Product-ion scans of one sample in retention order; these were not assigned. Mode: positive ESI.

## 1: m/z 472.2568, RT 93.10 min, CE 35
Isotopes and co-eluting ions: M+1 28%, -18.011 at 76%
159.009 ... 89; 178.159 ... 93; 189.049 ... 175; 190.940 ... 185; 217.900 ... 463; 219.073 ... 434; 240.098 ... 138; 258.164 ... 102; 323.044 ... 129; 353.375 ... 208; 357.987 ... 94; 412.461 ... 85; 421.106 ... 122; 423.374 ... 252; 426.104 ... 168; 428.976 ... 135; 431.130 ... 462; 434.337 ... 156; 440.496 ... 167; 441.887 ... 657; 453.752 ... 999; 455.541 ... 125

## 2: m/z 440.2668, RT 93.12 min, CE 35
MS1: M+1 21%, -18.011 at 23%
173.059 ... 60; 174.133 ... 62; 185.016 ... 72; 204.951 ... 61; 235.204 ... 62; 241.141 ... 55; 255.116 ... 57; 263.189 ... 78; 277.262 ... 102; 285.143 ... 72; 295.233 ... 115; 301.980 ... 59; 339.231 ... 82; 353.163 ... 205; 368.210 ... 54; 370.889 ... 100; 391.058 ... 138; 391.807 ... 72; 399.681 ... 110; 404.149 ... 132; 422.186 ... 999; 425.028 ... 102

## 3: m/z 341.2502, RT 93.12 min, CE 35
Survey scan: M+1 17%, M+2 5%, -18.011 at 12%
116.952 ... 44; 142.996 ... 17; 146.987 ... 14; 149.168 ... 33; 159.070 ... 15; 169.026 ... 42; 173.017 ... 96; 183.092 ... 25; 197.030 ... 35; 203.121 ... 16; 211.089 ... 50; 219.072 ... 14; 223.235 ... 39; 225.217 ... 27; 253.316 ... 20; 255.083 ... 17; 263.240 ... 30; 295.141 ... 18; 299.224 ... 46; 305.299 ... 57; 313.349 ... 17; 323.331 ... 999

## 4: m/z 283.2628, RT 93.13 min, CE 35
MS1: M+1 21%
94.939 ... 28; 97.012 ... 40; 100.972 ... 62; 108.966 ... 71; 120.977 ... 63; 133.175 ... 28; 134.997 ... 94; 137.036 ... 32; 143.113 ... 39; 149.165 ... 98; 155.045 ... 39; 157.005 ... 42; 177.171 ... 79; 182.964 ... 63; 191.194 ... 54; 206.852 ... 42; 209.199 ... 32; 224.974 ... 120; 239.039 ... 68; 242.183 ... 31; 247.222 ... 367; 265.230 ... 999

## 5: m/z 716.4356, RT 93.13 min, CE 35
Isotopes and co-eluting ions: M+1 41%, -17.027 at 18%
223.157 ... 28; 322.113 ... 58; 352.877 ... 40; 355.269 ... 61; 373.394 ... 12; 431.268 ... 19; 447.654 ... 32; 565.689 ... 59; 594.972 ... 91; 620.949 ... 48; 626.658 ... 17; 656.592 ... 41; 671.742 ... 59; 688.194 ... 15; 699.348 ... 999

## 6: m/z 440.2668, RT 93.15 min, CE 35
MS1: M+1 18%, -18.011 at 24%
157.158 ... 64; 170.819 ... 92; 197.242 ... 73; 207.191 ... 84; 215.044 ... 104; 229.804 ... 177; 249.218 ... 68; 277.230 ... 70; 280.163 ... 67; 281.092 ... 115; 290.883 ... 85; 335.413 ... 90; 346.401 ... 156; 365.787 ... 135; 387.019 ... 143; 390.700 ... 132; 393.889 ... 125; 397.002 ... 83; 404.220 ... 93; 405.013 ... 235; 422.207 ... 999; 423.511 ... 149

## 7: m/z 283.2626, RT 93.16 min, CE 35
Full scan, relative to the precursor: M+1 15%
94.922 ... 51; 96.955 ... 31; 100.931 ... 100; 109.072 ... 73; 114.858 ... 79; 120.969 ... 62; 124.923 ... 36; 134.948 ... 64; 149.068 ... 157; 151.081 ... 37; 155.135 ... 44; 163.213 ... 68; 177.160 ... 68; 179.193 ... 28; 197.132 ... 34; 207.141 ... 31; 217.231 ... 38; 225.103 ... 168; 239.204 ... 57; 241.298 ... 32; 247.256 ... 501; 265.206 ... 999

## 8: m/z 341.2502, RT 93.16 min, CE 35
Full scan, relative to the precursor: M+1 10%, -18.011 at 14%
118.996 ... 19; 121.052 ... 17; 123.010 ... 19; 136.912 ... 10; 144.930 ... 14; 161.028 ... 28; 173.170 ... 19; 185.176 ... 13; 188.954 ... 19; 210.971 ... 18; 220.840 ... 12; 273.136 ... 23; 298.353 ... 22; 300.983 ... 12; 307.302 ... 15; 309.216 ... 25; 325.266 ... 999

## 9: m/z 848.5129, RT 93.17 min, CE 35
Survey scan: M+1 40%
265.035 ... 52; 293.032 ... 16; 327.202 ... 16; 401.229 ... 14; 417.306 ... 29; 455.349 ... 22; 459.292 ... 81; 461.317 ... 52; 463.416 ... 37; 483.261 ... 21; 504.914 ... 77; 557.412 ... 43; 598.017 ... 31; 620.254 ... 24; 655.345 ... 72; 725.540 ... 39; 726.969 ... 32; 764.014 ... 16; 783.752 ... 66; 787.490 ... 23; 830.325 ... 49; 831.321 ... 999

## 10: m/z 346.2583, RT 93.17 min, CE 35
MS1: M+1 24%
124.895 ... 88; 141.037 ... 38; 167.117 ... 30; 177.093 ... 25; 193.100 ... 83; 221.228 ... 90; 228.975 ... 203; 235.126 ... 55; 249.056 ... 63; 250.995 ... 47; 257.285 ... 47; 275.260 ... 115; 279.300 ... 157; 293.314 ... 68; 295.248 ... 34; 297.182 ... 190; 303.208 ... 58; 310.212 ... 50; 311.290 ... 61; 315.083 ... 42; 328.088 ... 999; 329.135 ... 277

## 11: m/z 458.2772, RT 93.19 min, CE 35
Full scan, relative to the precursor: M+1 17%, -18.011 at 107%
147.113 ... 131; 158.892 ... 126; 205.163 ... 176; 281.107 ... 90; 293.073 ... 145; 320.227 ... 62; 323.372 ... 107; 330.285 ... 70; 373.183 ... 197; 381.222 ... 57; 382.050 ... 55; 390.419 ... 71; 391.282 ... 100; 395.370 ... 122; 408.382 ... 90; 422.481 ... 108; 423.151 ... 106; 427.027 ... 110; 428.013 ... 139; 439.169 ... 214; 440.228 ... 999; 441.199 ... 366

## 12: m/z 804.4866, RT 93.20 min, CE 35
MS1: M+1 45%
294.833 ... 39; 307.040 ... 94; 308.926 ... 39; 341.210 ... 47; 352.958 ... 47; 369.132 ... 59; 373.186 ... 150; 421.090 ... 48; 595.473 ... 43; 599.830 ... 33; 654.807 ... 49; 655.445 ... 56; 682.819 ... 129; 683.435 ... 238; 699.439 ... 63; 722.081 ... 41; 749.291 ... 73; 760.326 ... 29; 764.611 ... 48; 785.806 ... 43; 786.777 ... 92; 787.517 ... 999

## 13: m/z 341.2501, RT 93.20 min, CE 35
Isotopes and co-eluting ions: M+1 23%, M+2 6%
109.063 ... 25; 110.980 ... 46; 124.007 ... 10; 148.987 ... 11; 151.161 ... 11; 161.145 ... 16; 175.108 ... 13; 179.207 ... 27; 211.002 ... 15; 239.135 ... 10; 263.288 ... 14; 273.043 ... 18; 283.276 ... 21; 287.288 ... 11; 294.366 ... 11; 307.185 ... 33; 308.282 ... 13; 315.181 ... 19; 324.652 ... 37; 325.338 ... 999; 327.110 ... 14; 334.842 ... 13

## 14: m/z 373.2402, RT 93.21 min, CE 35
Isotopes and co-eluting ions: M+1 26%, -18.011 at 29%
109.128 ... 80; 114.908 ... 113; 159.207 ... 80; 190.137 ... 61; 201.121 ... 137; 225.097 ... 40; 243.258 ... 94; 261.213 ... 62; 279.195 ... 819; 281.073 ... 30; 282.886 ... 30; 302.167 ... 92; 313.158 ... 81; 324.110 ... 61; 327.167 ... 148; 354.054 ... 169; 355.188 ... 999

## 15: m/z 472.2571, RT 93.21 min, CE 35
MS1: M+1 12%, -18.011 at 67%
140.907 ... 87; 148.993 ... 153; 177.055 ... 288; 211.097 ... 323; 227.245 ... 74; 255.108 ... 59; 269.303 ... 75; 274.720 ... 100; 329.883 ... 66; 369.356 ... 97; 385.406 ... 189; 400.897 ... 71; 418.999 ... 168; 423.300 ... 764; 425.983 ... 154; 429.298 ... 101; 431.111 ... 155; 435.108 ... 75; 436.220 ... 99; 440.884 ... 356; 453.413 ... 127; 454.198 ... 999

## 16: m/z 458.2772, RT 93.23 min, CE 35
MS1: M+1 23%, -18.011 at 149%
150.093 ... 124; 179.213 ... 133; 204.974 ... 187; 206.962 ... 199; 211.173 ... 98; 217.199 ... 157; 222.970 ... 108; 272.713 ... 104; 295.961 ... 107; 313.305 ... 126; 339.289 ... 84; 346.263 ... 260; 405.114 ... 211; 408.081 ... 180; 411.848 ... 80; 417.299 ... 252; 422.033 ... 169; 425.061 ... 101; 426.148 ... 126; 440.320 ... 999; 441.253 ... 299; 448.396 ... 242

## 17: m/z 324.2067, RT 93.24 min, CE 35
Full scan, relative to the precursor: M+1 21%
212.074 ... 39; 268.128 ... 999; 306.406 ... 10

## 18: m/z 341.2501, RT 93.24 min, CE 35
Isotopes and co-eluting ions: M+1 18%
109.133 ... 11; 136.965 ... 14; 144.125 ... 11; 171.037 ... 19; 180.945 ... 19; 185.059 ... 14; 205.087 ... 11; 211.032 ... 33; 226.943 ... 33; 263.327 ... 14; 294.307 ... 20; 296.227 ... 28; 308.328 ... 40; 309.296 ... 39; 310.791 ... 16; 312.267 ... 22; 325.183 ... 999

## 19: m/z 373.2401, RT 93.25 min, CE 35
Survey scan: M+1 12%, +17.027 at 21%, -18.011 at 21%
120.985 ... 40; 152.885 ... 29; 206.992 ... 48; 210.115 ... 28; 213.068 ... 35; 229.240 ... 52; 239.254 ... 57; 243.217 ... 27; 249.272 ... 43; 265.281 ... 29; 267.200 ... 30; 279.281 ... 138; 295.201 ... 108; 299.103 ... 33; 302.955 ... 29; 325.308 ... 30; 327.229 ... 74; 337.379 ... 49; 338.419 ... 29; 345.235 ... 79; 355.276 ... 999; 356.302 ... 82

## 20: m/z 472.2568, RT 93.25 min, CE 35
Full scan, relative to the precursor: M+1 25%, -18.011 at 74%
146.920 ... 244; 173.120 ... 149; 183.063 ... 283; 199.195 ... 136; 217.850 ... 155; 238.985 ... 92; 270.120 ... 167; 273.080 ... 104; 278.230 ... 99; 301.797 ... 266; 348.191 ... 137; 381.323 ... 140; 390.042 ... 147; 400.449 ... 102; 405.253 ... 143; 410.480 ... 160; 418.916 ... 300; 431.038 ... 312; 437.487 ... 148; 441.099 ... 113; 453.691 ... 999; 454.471 ... 664

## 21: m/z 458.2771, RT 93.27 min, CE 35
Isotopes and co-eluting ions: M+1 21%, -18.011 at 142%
131.007 ... 30; 148.908 ... 42; 193.088 ... 49; 219.163 ... 67; 332.015 ... 82; 366.293 ... 146; 395.041 ... 57; 399.278 ... 66; 401.841 ... 104; 408.711 ... 87; 416.094 ... 53; 422.101 ... 36; 423.479 ... 45; 440.135 ... 999; 441.427 ... 96; 443.110 ... 187

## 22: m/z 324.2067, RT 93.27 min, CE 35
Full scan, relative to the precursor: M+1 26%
268.253 ... 999

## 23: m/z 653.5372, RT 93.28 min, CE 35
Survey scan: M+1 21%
205.012 ... 25; 311.926 ... 13; 331.399 ... 56; 383.326 ... 76; 385.282 ... 12; 387.439 ... 12; 389.274 ... 46; 401.137 ... 64; 406.673 ... 49; 429.238 ... 34; 439.340 ... 88; 443.388 ... 88; 445.377 ... 23; 459.274 ... 18; 540.870 ... 10; 575.921 ... 10; 579.542 ... 43; 590.648 ... 15; 599.383 ... 13; 604.407 ... 48; 635.648 ... 999

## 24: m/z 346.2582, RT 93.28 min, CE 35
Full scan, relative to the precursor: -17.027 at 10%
115.155 ... 104; 133.034 ... 140; 144.074 ... 173; 162.041 ... 110; 168.923 ... 93; 185.039 ... 235; 186.139 ... 122; 194.226 ... 84; 211.077 ... 217; 220.953 ... 320; 250.258 ... 176; 251.160 ... 136; 255.184 ... 85; 275.261 ... 84; 279.251 ... 999; 293.236 ... 285; 297.270 ... 501; 310.302 ... 853; 311.110 ... 194; 327.704 ... 426; 328.347 ... 959; 329.153 ... 432

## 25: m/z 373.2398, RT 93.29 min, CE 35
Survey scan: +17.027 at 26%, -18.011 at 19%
165.034 ... 43; 166.059 ... 40; 171.157 ... 27; 203.851 ... 41; 242.979 ... 34; 251.271 ... 32; 259.298 ... 103; 261.222 ... 113; 265.236 ... 122; 267.136 ... 50; 271.068 ... 65; 276.022 ... 61; 279.324 ... 73; 337.285 ... 186; 338.142 ... 48; 354.115 ... 44; 355.393 ... 999; 357.050 ... 27; 363.771 ... 63

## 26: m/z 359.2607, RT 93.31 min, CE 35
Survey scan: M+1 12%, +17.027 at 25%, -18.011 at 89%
135.037 ... 15; 150.928 ... 13; 186.964 ... 11; 233.109 ... 27; 247.261 ... 56; 251.299 ... 295; 263.006 ... 15; 265.201 ... 135; 323.212 ... 32; 341.326 ... 999

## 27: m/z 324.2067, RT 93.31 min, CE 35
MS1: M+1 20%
212.082 ... 20; 268.235 ... 999; 288.928 ... 13; 306.243 ... 15

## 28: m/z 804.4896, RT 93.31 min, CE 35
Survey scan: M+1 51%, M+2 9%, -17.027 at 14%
267.050 ... 45; 292.688 ... 47; 312.763 ... 23; 315.025 ... 46; 354.884 ... 34; 373.351 ... 108; 417.028 ... 58; 440.985 ... 71; 445.758 ... 37; 505.251 ... 22; 507.326 ... 32; 523.075 ... 40; 557.275 ... 48; 592.126 ... 43; 638.979 ... 107; 671.396 ... 43; 683.383 ... 133; 709.742 ... 26; 733.656 ... 29; 746.951 ... 35; 786.139 ... 26; 787.285 ... 999

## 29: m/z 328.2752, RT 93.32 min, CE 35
128.976 ... 18; 144.050 ... 19; 155.063 ... 15; 169.091 ... 12; 170.063 ... 25; 178.972 ... 12; 204.152 ... 16; 212.224 ... 20; 213.105 ... 23; 213.952 ... 22; 228.098 ... 16; 233.961 ... 15; 241.261 ... 17; 254.321 ... 16; 267.967 ... 26; 279.129 ... 81; 281.198 ... 14; 282.235 ... 38; 292.111 ... 19; 297.247 ... 202; 310.179 ... 999; 311.249 ... 55

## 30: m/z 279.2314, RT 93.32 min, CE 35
94.878 ... 119; 109.092 ... 48; 119.062 ... 60; 120.983 ... 71; 122.979 ... 84; 135.123 ... 42; 145.047 ... 53; 148.992 ... 108; 155.063 ... 159; 161.083 ... 46; 167.019 ... 85; 168.845 ... 140; 175.050 ... 50; 183.027 ... 55; 187.111 ... 52; 189.068 ... 80; 190.925 ... 38; 203.211 ... 227; 221.244 ... 999; 223.272 ... 45; 237.270 ... 199; 250.880 ... 52

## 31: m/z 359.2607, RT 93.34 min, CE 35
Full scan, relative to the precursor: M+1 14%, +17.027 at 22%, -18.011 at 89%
121.059 ... 11; 135.125 ... 11; 151.104 ... 12; 191.167 ... 14; 227.179 ... 10; 233.090 ... 11; 247.239 ... 59; 251.176 ... 310; 265.215 ... 128; 310.151 ... 12; 315.275 ... 25; 323.280 ... 20; 326.907 ... 12; 330.825 ... 11; 341.230 ... 999

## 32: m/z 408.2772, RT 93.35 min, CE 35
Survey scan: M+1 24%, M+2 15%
121.132 ... 126; 150.835 ... 73; 222.946 ... 154; 236.921 ... 104; 245.110 ... 288; 265.299 ... 330; 267.233 ... 264; 281.078 ... 205; 287.290 ... 80; 310.298 ... 117; 323.205 ... 128; 327.225 ... 79; 341.331 ... 432; 343.246 ... 79; 355.130 ... 152; 359.062 ... 521; 362.103 ... 97; 372.800 ... 280; 377.269 ... 285; 389.408 ... 173; 390.306 ... 999; 391.137 ... 239

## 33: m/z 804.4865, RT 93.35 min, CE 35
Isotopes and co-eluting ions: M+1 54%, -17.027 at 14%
247.135 ... 81; 251.175 ... 75; 329.103 ... 97; 373.346 ... 640; 397.206 ... 227; 441.291 ... 60; 505.279 ... 42; 507.526 ... 58; 548.897 ... 20; 593.065 ... 81; 604.990 ... 67; 653.224 ... 35; 681.477 ... 72; 683.029 ... 131; 699.467 ... 192; 727.992 ... 156; 744.189 ... 32; 758.480 ... 66; 769.078 ... 78; 787.277 ... 999; 788.023 ... 24; 797.774 ... 30

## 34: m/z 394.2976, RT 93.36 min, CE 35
162.874 ... 444; 177.934 ... 554; 251.116 ... 530; 258.920 ... 587; 353.747 ... 368; 359.384 ... 502; 376.722 ... 999; 392.420 ... 573

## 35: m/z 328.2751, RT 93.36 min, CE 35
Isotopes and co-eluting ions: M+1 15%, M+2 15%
94.877 ... 23; 115.139 ... 20; 144.159 ... 37; 151.181 ... 19; 165.004 ... 23; 170.216 ... 17; 182.936 ... 29; 184.001 ... 44; 198.997 ... 41; 214.108 ... 69; 226.150 ... 31; 239.938 ... 49; 254.294 ... 44; 268.219 ... 17; 280.782 ... 21; 282.178 ... 89; 284.311 ... 15; 292.257 ... 62; 293.115 ... 15; 297.118 ... 278; 310.278 ... 999; 311.289 ... 85

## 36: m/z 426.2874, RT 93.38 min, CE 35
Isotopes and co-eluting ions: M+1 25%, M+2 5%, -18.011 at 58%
132.969 ... 52; 139.020 ... 49; 154.992 ... 53; 168.819 ... 51; 175.010 ... 160; 191.185 ... 124; 193.032 ... 79; 205.248 ... 33; 225.185 ... 52; 284.045 ... 68; 286.212 ... 31; 314.161 ... 75; 363.185 ... 79; 364.188 ... 92; 369.206 ... 41; 370.163 ... 57; 381.167 ... 34; 391.018 ... 165; 395.204 ... 113; 396.679 ... 53; 398.328 ... 127; 408.063 ... 999

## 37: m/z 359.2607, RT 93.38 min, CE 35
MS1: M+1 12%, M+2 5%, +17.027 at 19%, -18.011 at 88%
121.157 ... 28; 131.056 ... 32; 187.086 ... 14; 194.131 ... 15; 213.110 ... 15; 233.119 ... 65; 235.205 ... 15; 247.175 ... 32; 265.303 ... 139; 315.239 ... 56; 323.213 ... 58; 341.372 ... 999

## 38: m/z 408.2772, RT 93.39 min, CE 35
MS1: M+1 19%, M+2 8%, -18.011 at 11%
118.933 ... 70; 144.958 ... 105; 155.127 ... 194; 181.117 ... 92; 225.193 ... 103; 257.075 ... 123; 287.044 ... 173; 299.062 ... 123; 331.407 ... 123; 341.102 ... 133; 343.010 ... 184; 355.101 ... 124; 359.149 ... 291; 361.354 ... 74; 363.008 ... 152; 368.108 ... 86; 373.056 ... 202; 375.708 ... 88; 376.906 ... 88; 381.303 ... 124; 390.253 ... 999; 390.994 ... 208

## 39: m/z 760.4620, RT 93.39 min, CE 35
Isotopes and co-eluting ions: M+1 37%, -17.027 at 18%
264.766 ... 70; 275.868 ... 16; 327.252 ... 58; 371.374 ... 51; 373.447 ... 171; 417.111 ... 42; 445.308 ... 21; 469.366 ... 18; 522.214 ... 35; 534.750 ... 15; 535.576 ... 46; 536.415 ... 17; 549.282 ... 73; 567.722 ... 16; 595.328 ... 16; 611.404 ... 35; 639.330 ... 57; 647.894 ... 44; 655.439 ... 39; 685.746 ... 37; 725.226 ... 94; 743.185 ... 999

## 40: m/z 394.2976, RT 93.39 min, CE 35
155.133 ... 457; 177.110 ... 148; 180.021 ... 198; 214.895 ... 278; 217.178 ... 241; 225.037 ... 181; 237.221 ... 239; 254.266 ... 173; 265.706 ... 195; 282.201 ... 158; 287.312 ... 146; 304.213 ... 222; 311.190 ... 148; 318.388 ... 204; 334.287 ... 158; 342.218 ... 215; 345.245 ... 669; 349.765 ... 271; 363.089 ... 617; 376.136 ... 999; 377.168 ... 717; 379.297 ... 235

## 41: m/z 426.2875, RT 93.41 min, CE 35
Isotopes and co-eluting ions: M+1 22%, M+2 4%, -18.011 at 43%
163.183 ... 68; 173.199 ... 68; 189.060 ... 52; 198.823 ... 42; 243.842 ... 25; 262.081 ... 43; 263.061 ... 47; 267.164 ... 48; 271.273 ... 103; 276.003 ... 33; 280.965 ... 102; 302.850 ... 55; 304.152 ... 60; 311.269 ... 38; 314.101 ... 131; 318.370 ... 50; 339.678 ... 60; 368.092 ... 22; 380.297 ... 69; 382.292 ... 44; 391.013 ... 64; 408.304 ... 999

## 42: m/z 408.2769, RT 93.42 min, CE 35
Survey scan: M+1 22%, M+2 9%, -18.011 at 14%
174.973 ... 243; 179.143 ... 253; 180.862 ... 121; 189.198 ... 114; 200.101 ... 297; 209.171 ... 131; 230.764 ... 181; 243.060 ... 192; 255.255 ... 176; 259.144 ... 177; 287.102 ... 108; 319.057 ... 117; 323.386 ... 502; 337.029 ... 187; 341.321 ... 704; 356.891 ... 170; 359.161 ... 999; 362.167 ... 345; 373.142 ... 542; 377.001 ... 525; 390.354 ... 943; 391.329 ... 279

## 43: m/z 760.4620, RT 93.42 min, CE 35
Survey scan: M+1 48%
227.157 ... 17; 265.073 ... 30; 311.189 ... 34; 313.245 ... 30; 353.006 ... 22; 373.209 ... 54; 401.043 ... 19; 417.100 ... 50; 419.254 ... 28; 421.317 ... 88; 439.433 ... 42; 445.752 ... 51; 459.425 ... 68; 477.272 ... 18; 550.060 ... 15; 620.933 ... 27; 639.183 ... 71; 655.357 ... 38; 687.858 ... 26; 699.769 ... 46; 725.297 ... 19; 743.204 ... 999

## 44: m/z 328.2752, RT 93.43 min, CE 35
110.987 ... 26; 113.917 ... 24; 117.058 ... 28; 123.885 ... 73; 128.959 ... 13; 140.863 ... 90; 143.011 ... 22; 144.158 ... 81; 144.843 ... 27; 147.973 ... 19; 155.056 ... 32; 174.952 ... 15; 199.975 ... 30; 210.195 ... 24; 212.193 ... 16; 214.218 ... 21; 279.107 ... 31; 297.068 ... 199; 300.230 ... 28; 310.123 ... 999; 310.863 ... 49

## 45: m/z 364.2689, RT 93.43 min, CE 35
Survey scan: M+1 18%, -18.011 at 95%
104.896 ... 95; 129.079 ... 93; 134.968 ... 282; 175.175 ... 87; 227.193 ... 87; 241.131 ... 127; 262.073 ... 89; 263.716 ... 89; 267.255 ... 82; 279.212 ... 145; 287.183 ... 196; 312.996 ... 131; 315.154 ... 321; 318.972 ... 84; 320.094 ... 269; 323.323 ... 211; 328.942 ... 445; 333.198 ... 284; 336.269 ... 86; 346.397 ... 999; 347.195 ... 159; 355.323 ... 371

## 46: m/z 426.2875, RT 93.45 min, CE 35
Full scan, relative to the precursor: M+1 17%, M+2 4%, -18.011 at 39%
133.121 ... 64; 136.895 ... 65; 159.058 ... 73; 222.868 ... 46; 241.935 ... 38; 245.014 ... 58; 299.897 ... 34; 314.322 ... 54; 319.031 ... 74; 330.103 ... 39; 339.299 ... 72; 349.795 ... 84; 352.794 ... 28; 359.188 ... 164; 372.106 ... 39; 376.940 ... 32; 390.460 ... 86; 398.298 ... 27; 406.066 ... 38; 408.045 ... 999; 409.419 ... 40; 411.381 ... 32

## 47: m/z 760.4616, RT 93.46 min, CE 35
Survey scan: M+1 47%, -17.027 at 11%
265.229 ... 22; 295.287 ... 17; 309.209 ... 44; 339.301 ... 40; 433.221 ... 27; 441.386 ... 18; 463.145 ... 18; 502.976 ... 17; 548.807 ... 17; 551.146 ... 18; 568.390 ... 21; 611.464 ... 38; 637.477 ... 40; 639.335 ... 137; 666.828 ... 26; 698.767 ... 45; 699.420 ... 24; 705.316 ... 49; 711.428 ... 16; 724.983 ... 21; 731.770 ... 32; 743.281 ... 999

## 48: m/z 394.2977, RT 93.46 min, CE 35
143.130 ... 146; 196.142 ... 428; 203.098 ... 591; 207.108 ... 422; 233.212 ... 161; 238.954 ... 236; 244.845 ... 658; 254.040 ... 114; 257.286 ... 340; 268.067 ... 262; 299.357 ... 133; 306.149 ... 195; 327.027 ... 143; 337.315 ... 168; 338.145 ... 106; 345.339 ... 583; 353.040 ... 334; 359.005 ... 642; 363.341 ... 471; 376.271 ... 999; 377.009 ... 532; 379.136 ... 371

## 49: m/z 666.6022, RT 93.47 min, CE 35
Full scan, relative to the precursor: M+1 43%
251.887 ... 629; 341.375 ... 441; 372.831 ... 999; 376.158 ... 183; 395.732 ... 246; 413.100 ... 324; 433.088 ... 246; 498.479 ... 332; 515.266 ... 576; 551.622 ... 532; 598.490 ... 233; 599.328 ... 228; 602.420 ... 139; 607.287 ... 482; 620.138 ... 604; 630.458 ... 674; 634.372 ... 360; 636.049 ... 656; 648.915 ... 581; 649.849 ... 614; 657.202 ... 972

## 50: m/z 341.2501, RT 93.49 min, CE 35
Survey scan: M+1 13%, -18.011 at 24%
116.992 ... 18; 121.001 ... 38; 123.142 ... 21; 140.943 ... 39; 143.145 ... 50; 145.085 ... 24; 149.021 ... 22; 159.058 ... 50; 168.924 ... 41; 173.039 ... 25; 183.125 ... 21; 186.831 ... 23; 211.149 ... 45; 234.824 ... 15; 245.299 ... 26; 271.077 ... 17; 284.972 ... 34; 287.756 ... 40; 295.306 ... 22; 305.158 ... 14; 323.315 ... 999; 324.122 ... 20

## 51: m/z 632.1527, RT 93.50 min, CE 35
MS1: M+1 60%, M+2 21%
222.249 ... 385; 301.323 ... 608; 309.265 ... 601; 362.348 ... 138; 393.241 ... 212; 401.254 ... 262; 439.169 ... 165; 498.457 ... 157; 520.019 ... 373; 542.254 ... 274; 565.511 ... 142; 567.468 ... 181; 571.020 ... 223; 578.826 ... 999; 586.091 ... 381; 587.573 ... 244; 596.303 ... 779; 597.472 ... 343; 604.034 ... 310; 613.528 ... 578; 614.661 ... 787; 615.707 ... 181

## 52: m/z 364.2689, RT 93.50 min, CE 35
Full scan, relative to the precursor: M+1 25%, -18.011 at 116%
131.158 ... 55; 132.947 ... 121; 186.923 ... 158; 197.114 ... 401; 219.209 ... 343; 259.149 ... 244; 274.132 ... 114; 279.199 ... 215; 294.719 ... 183; 300.824 ... 128; 308.228 ... 75; 315.341 ... 164; 318.950 ... 114; 320.687 ... 91; 323.226 ... 557; 328.387 ... 280; 330.234 ... 81; 332.770 ... 457; 346.032 ... 999; 347.113 ... 874

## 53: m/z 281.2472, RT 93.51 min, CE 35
112.923 ... 63; 119.002 ... 42; 132.934 ... 27; 147.047 ... 25; 162.999 ... 98; 164.950 ... 33; 169.013 ... 57; 175.040 ... 55; 183.117 ... 234; 191.026 ... 26; 199.197 ... 74; 205.091 ... 50; 207.195 ... 51; 220.072 ... 21; 221.179 ... 58; 225.228 ... 24; 227.106 ... 55; 228.942 ... 34; 239.261 ... 628; 240.240 ... 23; 250.251 ... 22; 263.096 ... 999

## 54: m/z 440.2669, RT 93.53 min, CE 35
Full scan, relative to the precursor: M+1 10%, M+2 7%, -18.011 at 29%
127.003 ... 50; 142.080 ... 90; 146.831 ... 71; 155.072 ... 65; 159.190 ... 45; 163.077 ... 82; 174.853 ... 46; 189.006 ... 80; 203.059 ... 69; 225.205 ... 75; 241.074 ... 55; 280.852 ... 48; 294.975 ... 49; 335.387 ... 71; 345.418 ... 70; 353.300 ... 174; 369.166 ... 122; 378.905 ... 65; 387.384 ... 50; 404.862 ... 106; 422.238 ... 999; 423.078 ... 63

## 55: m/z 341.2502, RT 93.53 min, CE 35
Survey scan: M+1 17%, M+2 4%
134.948 ... 45; 137.175 ... 28; 149.183 ... 17; 159.181 ... 70; 168.893 ... 97; 173.159 ... 111; 177.191 ... 58; 180.197 ... 12; 191.105 ... 26; 193.003 ... 13; 210.050 ... 14; 211.024 ... 102; 217.128 ... 22; 223.218 ... 36; 233.042 ... 18; 247.065 ... 76; 267.025 ... 34; 271.183 ... 32; 295.068 ... 57; 297.310 ... 29; 311.219 ... 61; 323.318 ... 999

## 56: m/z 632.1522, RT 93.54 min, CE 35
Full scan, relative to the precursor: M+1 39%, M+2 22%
222.166 ... 256; 271.022 ... 529; 329.755 ... 134; 373.237 ... 133; 373.944 ... 644; 504.809 ... 977; 572.388 ... 290; 578.944 ... 903; 581.399 ... 172; 595.970 ... 633; 596.904 ... 493; 614.171 ... 999; 614.790 ... 633

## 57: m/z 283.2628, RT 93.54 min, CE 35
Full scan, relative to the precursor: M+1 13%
97.042 ... 26; 108.997 ... 78; 121.158 ... 58; 123.033 ... 55; 125.012 ... 75; 126.941 ... 44; 128.889 ... 27; 133.174 ... 71; 135.031 ... 115; 136.881 ... 52; 149.182 ... 65; 151.192 ... 41; 165.006 ... 61; 169.003 ... 25; 191.114 ... 75; 195.150 ... 78; 221.197 ... 28; 224.988 ... 179; 227.111 ... 28; 247.281 ... 731; 252.187 ... 32; 265.295 ... 999

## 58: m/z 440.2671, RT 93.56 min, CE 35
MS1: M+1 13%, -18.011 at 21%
141.022 ... 88; 142.992 ... 107; 168.994 ... 157; 171.036 ... 242; 172.928 ... 105; 213.177 ... 177; 233.196 ... 105; 261.838 ... 99; 277.206 ... 296; 298.359 ... 92; 327.303 ... 128; 339.248 ... 119; 353.369 ... 120; 371.131 ... 181; 377.102 ... 98; 386.720 ... 632; 387.448 ... 91; 391.091 ... 118; 395.899 ... 108; 411.927 ... 132; 422.348 ... 999; 423.318 ... 264

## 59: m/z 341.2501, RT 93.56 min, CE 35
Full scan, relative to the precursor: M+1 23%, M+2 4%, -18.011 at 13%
106.978 ... 28; 135.178 ... 35; 140.903 ... 19; 142.988 ... 28; 155.138 ... 22; 158.991 ... 67; 162.895 ... 28; 169.090 ... 35; 173.012 ... 75; 183.106 ... 26; 187.140 ... 26; 201.240 ... 19; 211.077 ... 41; 247.256 ... 47; 253.023 ... 21; 259.157 ... 19; 285.323 ... 28; 295.165 ... 24; 299.234 ... 23; 305.242 ... 98; 323.292 ... 999; 324.076 ... 48

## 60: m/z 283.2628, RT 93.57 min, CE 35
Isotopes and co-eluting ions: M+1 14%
83.003 ... 26; 86.085 ... 32; 95.001 ... 62; 101.030 ... 166; 124.995 ... 34; 135.125 ... 28; 148.895 ... 44; 153.060 ... 41; 157.035 ... 31; 165.069 ... 72; 177.195 ... 153; 182.976 ... 34; 191.147 ... 73; 213.233 ... 71; 214.106 ... 23; 222.794 ... 35; 225.167 ... 198; 227.129 ... 32; 239.090 ... 95; 247.167 ... 390; 254.997 ... 24; 265.249 ... 999

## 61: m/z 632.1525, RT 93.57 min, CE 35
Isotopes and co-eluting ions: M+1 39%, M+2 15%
208.800 ... 73; 219.057 ... 94; 276.813 ... 108; 346.105 ... 132; 387.158 ... 167; 448.325 ... 90; 505.340 ... 300; 524.075 ... 190; 540.780 ... 116; 544.550 ... 467; 557.677 ... 146; 564.798 ... 217; 568.409 ... 70; 572.775 ... 65; 578.991 ... 999; 589.319 ... 81; 595.684 ... 150; 596.734 ... 678; 599.354 ... 213; 613.698 ... 344; 614.587 ... 103; 616.462 ... 81

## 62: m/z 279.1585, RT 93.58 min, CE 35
94.895 ... 91; 96.884 ... 36; 113.092 ... 26; 120.991 ... 23; 135.028 ... 32; 149.006 ... 153; 155.125 ... 173; 161.060 ... 34; 166.995 ... 81; 168.965 ... 38; 179.031 ... 22; 181.068 ... 22; 183.152 ... 44; 203.232 ... 55; 204.818 ... 999; 219.115 ... 33; 221.212 ... 362; 233.252 ... 37; 237.270 ... 83; 243.223 ... 128; 250.917 ... 25; 261.299 ... 408

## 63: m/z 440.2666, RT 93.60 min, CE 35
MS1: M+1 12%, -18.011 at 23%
132.942 ... 102; 168.989 ... 68; 201.101 ... 65; 213.137 ... 97; 255.247 ... 72; 277.138 ... 256; 295.065 ... 139; 322.856 ... 60; 327.192 ... 103; 349.321 ... 54; 353.274 ... 211; 357.196 ... 66; 387.141 ... 95; 391.194 ... 61; 397.288 ... 92; 398.781 ... 77; 400.203 ... 61; 404.661 ... 241; 409.169 ... 76; 422.089 ... 999; 423.267 ... 267; 425.212 ... 89

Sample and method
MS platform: LTQ-FT (Thermo Fisher Scientific)
Run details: blank injection
Dataset: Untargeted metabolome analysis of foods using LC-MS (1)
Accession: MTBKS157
